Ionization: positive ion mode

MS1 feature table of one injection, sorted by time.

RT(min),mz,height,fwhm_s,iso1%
11.31,523.772,1.5e1,5,-
11.31,111.984,1.3e1,5,-
11.31,1053.535,1.0e1,5,-
11.32,506.257,5.6e1,4,-
11.32,431.195,1.0e1,4,-
11.33,111.520,2.9e1,8,-
11.33,560.398,2.9e1,3,-
11.33,109.101,7.1e0,5,-
11.34,113.967,6.2e1,11,-
11.34,112.955,1.2e1,4,-
11.35,261.224,4.2e1,3,-
11.35,140.997,3.3e1,7,-
11.36,452.249,5.2e1,7,-
11.36,130.971,3.7e1,19,-
11.36,101.068,1.2e1,4,-
11.37,528.238,4.9e1,4,-
11.37,139.989,4.2e1,6,-
11.37,619.270,2.1e1,3,-
11.37,117.964,1.7e1,5,-
11.38,186.991,1.6e1,4,-
11.39,335.259,6.3e1,4,-
11.39,139.992,5.4e1,6,-
11.40,469.232,7.4e1,4,-
11.40,113.020,2.0e1,5,-
11.41,241.893,2.9e1,5,-
11.41,498.327,2.6e1,6,-
11.41,137.967,1.4e1,5,-
11.42,261.230,4.1e1,5,-
11.42,117.974,1.3e1,4,-
11.42,525.296,9.1e0,4,-
11.42,538.708,8.1e0,3,-
11.43,546.362,4.3e1,3,-
11.44,112.519,2.0e1,5,-
11.44,169.983,1.6e1,5,-
11.45,337.277,5.3e1,5,-
11.46,543.316,2.3e1,4,-
11.46,113.016,1.9e1,12,-
11.46,263.239,1.7e1,4,-
11.46,549.237,1.0e1,5,-
11.47,473.177,1.2e1,4,-
11.48,114.963,7.4e0,6,-
11.48,635.212,9.3e1,4,-
11.48,141.967,7.3e1,8,-
11.48,561.276,6.3e1,4,-
11.48,184.990,3.9e1,3,-
11.48,112.966,1.4e1,5,-
11.49,117.958,2.1e1,2,-
11.50,601.270,6.3e1,6,-
11.50,100.510,5.0e1,31,-
11.50,278.617,1.0e1,3,-
11.52,637.201,5.4e1,6,-
11.52,128.959,3.9e1,4,-
11.52,111.981,1.7e1,5,-
11.53,633.204,7.7e1,9,-
11.53,110.020,4.4e1,9,-
11.53,186.965,4.1e1,3,-
11.53,544.273,3.0e1,5,-
11.54,471.212,2.7e1,4,-
11.54,112.519,2.2e1,3,-
11.54,524.760,9.1e0,5,-
11.55,261.226,8.9e1,7,-
11.55,553.275,1.3e1,5,-
11.55,113.013,1.3e1,4,-
11.55,114.074,9.1e0,4,-
11.57,574.235,2.0e1,6,-
11.58,596.303,5.5e1,4,-
11.58,101.012,5.1e0,4,-
11.58,603.726,4.1e0,4,-
11.59,632.201,5.7e1,7,-
11.59,186.969,4.9e1,3,-
11.59,145.950,1.2e1,6,-
11.59,431.184,1.0e1,3,-
11.59,110.518,5.8e0,5,-
11.59,635.205,8.8e1,5,-
11.59,1149.435,6.1e0,4,-
11.60,113.966,5.8e1,11,-
11.60,100.507,3.6e1,9,-
11.60,111.521,3.2e1,6,-
11.60,100.011,1.3e1,5,-
11.61,580.288,7.3e1,3,-
11.61,524.343,9.5e0,5,-
11.62,143.963,3.3e1,7,-
11.62,154.984,2.8e1,7,-
11.63,102.096,5.8e0,5,-
11.64,140.998,2.3e1,4,-
11.64,126.973,1.0e1,5,-
11.64,554.200,1.1e1,3,-
11.64,171.999,1.0e1,4,-
11.65,139.989,6.3e1,8,-
11.65,229.056,1.9e1,4,-
11.66,532.350,1.1e2,12,-
11.66,1011.535,1.7e1,4,-
11.66,241.195,1.6e1,4,-
11.66,117.966,1.5e1,4,-
11.67,571.238,2.7e1,4,-
11.67,143.971,2.6e1,4,-
11.67,1051.635,2.0e1,5,-
11.67,311.032,1.8e1,7,-
11.67,137.971,9.9e0,4,-
11.68,488.254,6.7e1,9,-
